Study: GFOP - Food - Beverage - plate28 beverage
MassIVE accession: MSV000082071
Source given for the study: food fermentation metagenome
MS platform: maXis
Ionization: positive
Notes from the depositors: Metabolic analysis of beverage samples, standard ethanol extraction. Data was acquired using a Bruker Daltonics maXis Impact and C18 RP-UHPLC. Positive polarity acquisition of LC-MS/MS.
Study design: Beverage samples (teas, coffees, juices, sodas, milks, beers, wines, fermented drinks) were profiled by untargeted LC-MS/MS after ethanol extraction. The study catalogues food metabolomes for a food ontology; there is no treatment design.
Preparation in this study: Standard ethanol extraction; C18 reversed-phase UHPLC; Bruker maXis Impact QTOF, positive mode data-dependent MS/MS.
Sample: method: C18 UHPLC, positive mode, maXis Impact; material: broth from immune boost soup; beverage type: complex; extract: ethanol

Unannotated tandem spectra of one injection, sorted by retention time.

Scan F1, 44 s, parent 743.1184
BEGIN PEAKS
622.029 <100>
122.097 <18>
623.032 <13>
105.071 <9>
END PEAKS

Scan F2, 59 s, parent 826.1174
BEGIN PEAKS
622.029 <100>
188.070 <33>
203.052 <21>
623.031 <12>
205.068 <12>
205.097 <9>
189.071 <7>
644.008 <4>
206.105 <4>
END PEAKS

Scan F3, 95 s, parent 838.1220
BEGIN PEAKS
622.029 <100>
217.099 <21>
623.031 <18>
144.081 <14>
218.101 <3>
624.031 <3>
END PEAKS

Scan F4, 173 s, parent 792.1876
BEGIN PEAKS
347.095 <100>
633.142 <63>
287.056 <19>
145.050 <12>
634.146 <12>
348.099 <11>
649.107 <11>
381.069 <10>
363.059 <7>
449.105 <6>
471.090 <6>
127.042 <5>
487.108 <4>
468.080 <4>
334.065 <4>
303.050 <3>
309.038 <3>
288.060 <3>
344.094 <3>
650.103 <3>
END PEAKS

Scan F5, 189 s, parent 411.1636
BEGIN PEAKS
411.163 <100>
409.183 <56>
249.107 <2>
END PEAKS

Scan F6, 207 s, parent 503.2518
BEGIN PEAKS
177.055 <100>
503.248 <49>
145.028 <20>
178.060 <11>
137.062 <7>
129.102 <6>
136.078 <5>
152.074 <4>
177.100 <4>
147.048 <4>
157.109 <4>
END PEAKS

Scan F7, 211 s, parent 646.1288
BEGIN PEAKS
487.085 <100>
488.084 <13>
622.031 <13>
377.018 <12>
325.032 <12>
644.013 <10>
303.048 <9>
156.074 <8>
203.069 <7>
521.065 <7>
546.268 <7>
185.046 <6>
270.117 <6>
433.181 <6>
217.082 <6>
395.020 <6>
324.027 <5>
332.109 <5>
378.025 <5>
288.060 <4>
503.051 <4>
END PEAKS

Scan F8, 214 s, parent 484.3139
BEGIN PEAKS
481.262 <100>
482.263 <39>
215.139 <5>
177.052 <4>
END PEAKS

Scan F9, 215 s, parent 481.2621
BEGIN PEAKS
481.263 <100>
303.050 <53>
304.053 <9>
317.064 <6>
136.078 <3>
END PEAKS

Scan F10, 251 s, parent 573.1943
BEGIN PEAKS
573.196 <100>
136.075 <11>
207.067 <5>
571.139 <5>
END PEAKS

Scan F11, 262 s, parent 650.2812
BEGIN PEAKS
482.229 <100>
327.136 <42>
483.232 <41>
508.208 <38>
341.148 <33>
650.277 <22>
367.131 <15>
342.155 <15>
585.131 <13>
328.134 <12>
368.128 <8>
253.198 <8>
271.210 <7>
287.141 <7>
509.204 <7>
127.039 <6>
285.119 <6>
299.137 <6>
263.061 <6>
432.194 <6>
622.044 <6>
484.244 <6>
311.104 <5>
END PEAKS

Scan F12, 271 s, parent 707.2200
BEGIN PEAKS
207.066 <100>
177.054 <22>
175.040 <15>
208.068 <14>
369.115 <9>
351.106 <8>
178.058 <7>
127.032 <6>
622.030 <4>
645.013 <3>
END PEAKS

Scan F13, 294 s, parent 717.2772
BEGIN PEAKS
550.218 <100>
699.264 <57>
551.222 <55>
576.200 <54>
577.205 <40>
536.205 <32>
337.119 <31>
506.228 <29>
700.271 <29>
401.136 <28>
385.140 <23>
338.121 <22>
578.216 <20>
535.197 <18>
299.135 <17>
148.076 <16>
552.229 <15>
507.233 <14>
311.139 <13>
673.282 <13>
532.206 <13>
325.119 <12>
448.186 <12>
383.122 <12>
166.087 <11>
464.221 <11>
339.131 <11>
252.083 <10>
474.201 <10>
446.204 <10>
595.219 <10>
411.116 <9>
492.219 <9>
402.141 <8>
534.225 <8>
490.194 <8>
END PEAKS

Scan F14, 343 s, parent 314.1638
BEGIN PEAKS
137.060 <100>
251.060 <17>
269.070 <14>
138.062 <7>
233.050 <5>
122.037 <4>
177.091 <4>
252.063 <4>
197.014 <3>
END PEAKS

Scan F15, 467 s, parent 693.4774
BEGIN PEAKS
693.475 <100>
END PEAKS

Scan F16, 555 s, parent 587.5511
BEGIN PEAKS
587.549 <100>
558.018 <17>
END PEAKS

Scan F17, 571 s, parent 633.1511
BEGIN PEAKS
633.152 <100>
357.068 <20>
287.006 <10>
356.071 <10>
223.064 <9>
301.062 <8>
355.072 <8>
358.068 <8>
225.059 <7>
300.065 <5>
285.012 <5>
373.096 <4>
299.062 <4>
224.068 <4>
361.031 <4>
362.022 <3>
226.049 <3>
282.051 <3>
286.008 <3>
302.059 <3>
END PEAKS

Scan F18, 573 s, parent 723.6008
BEGIN PEAKS
723.601 <100>
723.472 <1>
END PEAKS

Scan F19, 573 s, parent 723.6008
BEGIN PEAKS
723.602 <100>
END PEAKS

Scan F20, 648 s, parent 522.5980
BEGIN PEAKS
522.599 <100>
190.901 <11>
END PEAKS

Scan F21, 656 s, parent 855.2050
BEGIN PEAKS
855.208 <100>
355.071 <31>
357.068 <23>
356.068 <21>
299.061 <16>
359.029 <8>
361.024 <8>
225.044 <8>
285.010 <8>
430.091 <8>
301.062 <8>
300.066 <7>
223.063 <6>
372.103 <6>
358.077 <6>
360.028 <5>
371.101 <5>
373.098 <5>
297.084 <4>
167.052 <4>
431.089 <4>
190.910 <3>
287.012 <3>
END PEAKS

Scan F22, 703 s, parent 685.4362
BEGIN PEAKS
685.437 <100>
685.340 <2>
END PEAKS

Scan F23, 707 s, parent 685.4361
BEGIN PEAKS
685.436 <100>
END PEAKS

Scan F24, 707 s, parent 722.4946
BEGIN PEAKS
685.436 <100>
686.440 <27>
607.391 <13>
551.331 <12>
495.266 <10>
663.453 <7>
608.398 <5>
664.457 <4>
552.333 <3>
END PEAKS

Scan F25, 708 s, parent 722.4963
BEGIN PEAKS
685.436 <100>
686.440 <23>
551.331 <11>
663.453 <11>
495.265 <10>
607.392 <9>
552.335 <5>
664.458 <5>
608.396 <4>
496.270 <4>
END PEAKS

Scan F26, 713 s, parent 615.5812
BEGIN PEAKS
615.581 <100>
237.981 <1>
END PEAKS

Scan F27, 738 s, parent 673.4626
BEGIN PEAKS
605.479 <100>
606.479 <35>
383.315 <15>
439.379 <10>
607.478 <7>
461.359 <4>
405.295 <4>
440.386 <4>
END PEAKS

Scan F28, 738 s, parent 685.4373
BEGIN PEAKS
685.437 <100>
683.439 <8>
237.982 <6>
605.480 <6>
END PEAKS
